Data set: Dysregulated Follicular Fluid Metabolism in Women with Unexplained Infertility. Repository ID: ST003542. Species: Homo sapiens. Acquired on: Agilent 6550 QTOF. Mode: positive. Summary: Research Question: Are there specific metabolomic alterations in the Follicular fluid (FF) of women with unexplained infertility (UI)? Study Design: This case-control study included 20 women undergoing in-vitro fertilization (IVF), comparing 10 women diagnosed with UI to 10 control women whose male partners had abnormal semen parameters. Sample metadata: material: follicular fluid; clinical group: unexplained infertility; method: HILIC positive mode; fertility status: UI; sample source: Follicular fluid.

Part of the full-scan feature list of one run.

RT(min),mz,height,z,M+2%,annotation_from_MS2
4.75,459.244,1.9e4,1,-,
4.75,989.647,1.6e4,1,-,
4.81,468.306,4.5e5,1,4,LPC 14:0; C22H46NO7P [M+H]+
4.81,482.357,3.7e5,1,3,
4.81,506.260,4.7e4,1,9,
4.81,554.387,1.3e4,-,-,
4.86,158.116,3.8e5,1,-,C8H16NO2+
4.86,813.678,1.3e5,1,-,SM 42:2;O2; C47H93N2O6P [M+H]+
4.86,787.661,5.4e4,-,-,
4.86,785.646,3.8e4,-,-,
4.86,759.627,2.6e4,-,-,
4.86,690.394,2.2e4,1,16,
4.86,812.664,2.0e4,-,-,
4.86,440.274,1.9e4,1,-,
4.86,246.168,1.8e4,-,-,
4.91,758.565,2.0e5,1,-,PC 34:2; C42H80NO8P [M+H]+
4.91,812.608,1.7e4,1,-,
4.91,808.576,1.3e4,1,-,
4.91,569.215,1.3e4,1,-,
4.91,806.561,1.2e4,1,-,
4.97,786.595,9.3e4,1,16,
4.97,784.578,6.2e4,1,-,
4.97,782.563,4.7e4,1,-,
4.97,810.593,2.2e4,1,-,
4.97,540.358,1.2e4,1,-,
5.03,144.101,2.9e6,1,-,
5.03,332.240,2.5e4,-,-,
5.03,182.056,2.0e4,-,-,
5.03,287.194,1.4e4,-,-,
5.03,415.208,1.2e4,-,-,
5.09,512.332,8.9e4,1,-,
5.09,232.152,6.2e4,1,-,
5.09,126.101,3.1e4,1,-,
5.09,297.145,1.8e4,-,-,
5.09,663.448,1.8e4,1,-,
5.09,166.082,1.2e4,-,-,
5.15,302.194,9.9e4,1,-,
5.15,293.241,4.0e4,1,-,
5.15,211.153,1.2e4,-,-,
5.21,525.190,3.1e4,1,11,
5.27,118.086,6.9e6,1,-,
5.27,229.153,1.2e5,1,-,
5.27,235.163,5.0e4,-,-,C10H23N2O4+
5.27,156.041,4.2e4,-,-,
5.27,304.209,4.0e4,1,-,
5.27,349.086,4.0e4,1,9,
5.27,478.289,3.3e4,1,-,
5.27,480.305,2.7e4,1,-,
5.27,502.289,1.5e4,-,-,
5.33,454.289,3.1e4,-,-,
5.33,437.138,3.0e4,1,11,
5.33,548.287,2.9e4,1,-,
5.33,130.085,2.7e4,-,-,
5.33,726.353,2.0e4,1,-,
5.40,627.530,2.1e5,1,-,
5.40,504.261,1.0e5,1,-,
5.40,416.210,7.3e4,1,4,
5.40,904.584,5.6e4,1,-,
5.40,328.157,3.2e4,1,-,
5.40,471.088,2.7e4,-,-,
5.40,479.074,1.4e4,-,-,
5.40,589.293,1.4e4,-,-,
5.40,617.324,1.3e4,-,-,
5.46,629.544,7.6e4,-,-,
5.46,218.137,6.8e4,-,-,
5.46,887.557,5.2e4,1,-,
5.46,609.276,4.7e4,1,-,C33H41N2O9+
5.46,575.498,4.4e4,-,-,
5.46,455.115,3.6e4,1,-,
5.46,909.539,3.0e4,1,-,
5.46,599.497,1.8e4,-,-,
5.46,361.091,1.4e4,-,-,
5.46,463.100,1.2e4,-,-,
5.51,421.165,9.4e4,-,-,
5.51,140.067,8.8e4,1,-,
5.51,509.216,6.5e4,1,-,
5.51,249.074,3.8e4,-,-,
5.51,131.116,2.0e4,-,-,
5.65,591.358,3.7e4,-,-,
5.75,226.949,6.4e4,-,-,
5.75,158.962,2.5e4,-,-,
5.75,430.910,2.1e4,-,-,
5.75,362.923,1.9e4,-,-,
5.93,477.280,1.9e4,-,-,
5.93,298.267,1.6e4,-,-,
5.93,255.225,1.5e4,-,-,
6.00,204.122,7.8e5,1,-,C9H18NO4+
6.00,449.285,5.4e4,1,-,
6.00,563.363,3.9e4,1,17,
6.00,634.400,2.7e4,1,-,
6.00,492.326,2.4e4,-,-,
6.00,326.262,2.3e4,-,-,
6.00,606.404,2.1e4,-,-,
6.00,677.441,2.1e4,1,23,
6.00,369.303,2.0e4,-,-,
6.00,440.339,1.7e4,-,-,
6.00,397.297,1.7e4,-,-,
6.00,412.345,1.6e4,1,-,
6.00,406.242,1.6e4,-,-,
6.00,483.381,1.4e4,-,-,
6.00,649.443,1.3e4,-,-,
6.00,720.481,1.3e4,1,-,
6.00,748.478,1.2e4,1,-,
6.00,535.365,1.2e4,-,-,
6.00,526.424,1.2e4,-,-,
6.07,188.069,7.4e4,-,-,
6.07,416.210,4.5e4,1,-,
6.07,276.285,3.6e4,1,-,
6.07,347.321,2.7e4,1,-,
6.07,443.146,2.3e4,-,-,
6.07,390.363,1.9e4,1,-,
6.07,243.227,1.8e4,-,-,
6.07,304.280,1.7e4,-,-,
6.07,233.243,1.7e4,-,-,
6.07,190.201,1.6e4,-,-,
6.07,465.128,1.6e4,-,-,
6.07,433.405,1.4e4,-,-,
6.07,286.269,1.2e4,-,-,
6.07,319.327,1.2e4,-,-,
6.07,504.441,1.2e4,-,-,
6.13,421.165,9.3e4,1,-,
6.13,427.303,5.7e4,1,8,
6.13,541.381,5.4e4,1,9,
6.13,470.344,4.7e4,1,-,
6.13,247.106,4.2e4,-,-,
6.13,612.418,3.2e4,1,-,
6.13,584.422,2.5e4,1,-,
6.13,655.459,2.1e4,1,-,
6.13,569.376,2.0e4,1,-,
6.13,627.462,1.6e4,1,-,
6.13,455.300,1.6e4,-,-,
6.13,461.400,1.5e4,-,-,
6.13,418.358,1.5e4,-,-,
6.13,698.500,1.5e4,-,-,
6.13,513.383,1.5e4,1,-,
6.13,683.454,1.3e4,1,-,
6.13,200.185,1.2e4,-,-,
6.13,726.496,1.2e4,-,-,
6.20,235.059,4.1e5,1,3,
6.20,341.220,3.7e4,1,-,
6.20,333.107,2.7e4,-,-,
6.20,412.256,2.1e4,1,-,
6.26,113.106,2.4e4,-,-,
6.26,487.173,2.1e4,-,-,
6.26,421.103,2.0e4,-,-,
6.26,203.051,2.0e4,-,-,
6.31,234.075,1.7e5,-,-,
6.31,305.112,1.6e5,1,-,
6.31,185.138,1.2e5,1,-,
6.31,460.236,6.3e4,1,53,
6.31,199.153,5.9e4,1,-,
6.31,279.135,5.6e4,-,-,
6.31,348.154,4.2e4,-,-,
6.31,256.175,4.1e4,-,-,
6.31,419.191,3.8e4,-,-,
6.31,240.179,3.2e4,-,-,
6.31,283.221,3.2e4,-,-,
6.31,128.117,2.9e4,-,-,
6.31,270.190,2.7e4,1,-,
6.31,268.173,2.3e4,-,-,
6.31,364.190,2.2e4,-,-,
6.31,354.258,2.2e4,-,-,
6.31,319.128,2.1e4,-,-,
6.31,431.190,2.0e4,-,-,
6.31,334.177,1.8e4,1,-,
6.31,311.215,1.8e4,-,-,
6.31,225.131,1.8e4,-,-,
6.31,399.121,1.7e4,-,-,
6.31,297.237,1.7e4,-,-,
6.31,254.195,1.6e4,-,-,
6.31,490.228,1.6e4,-,-,
6.31,384.264,1.6e4,-,-,
6.31,474.233,1.6e4,-,-,
6.31,433.208,1.6e4,-,-,
6.31,533.271,1.5e4,-,-,
6.31,212.184,1.4e4,-,-,
6.31,445.206,1.3e4,-,-,
6.31,296.168,1.2e4,-,-,
6.31,394.246,1.2e4,-,-,
6.31,325.231,1.2e4,-,-,
6.31,360.154,1.2e4,-,-,
6.31,282.189,1.2e4,-,-,
6.37,212.093,2.4e5,1,3,
6.37,283.130,2.0e5,1,4,
6.37,377.140,1.6e5,1,-,
6.37,297.146,1.5e5,1,4,
6.37,336.156,1.2e5,1,-,
6.37,350.172,1.2e5,1,-,
6.37,465.191,1.1e5,1,-,
6.37,354.167,1.0e5,1,-,
6.37,352.188,8.5e4,1,-,
6.37,326.172,8.2e4,1,-,
6.37,397.209,8.2e4,1,-,
6.37,320.161,8.0e4,1,-,
6.37,423.225,7.0e4,-,-,
6.37,289.087,6.2e4,-,-,
6.37,265.120,5.5e4,-,-,
6.37,169.143,5.4e4,-,-,
6.37,368.182,5.3e4,-,-,
6.37,452.251,5.2e4,1,-,
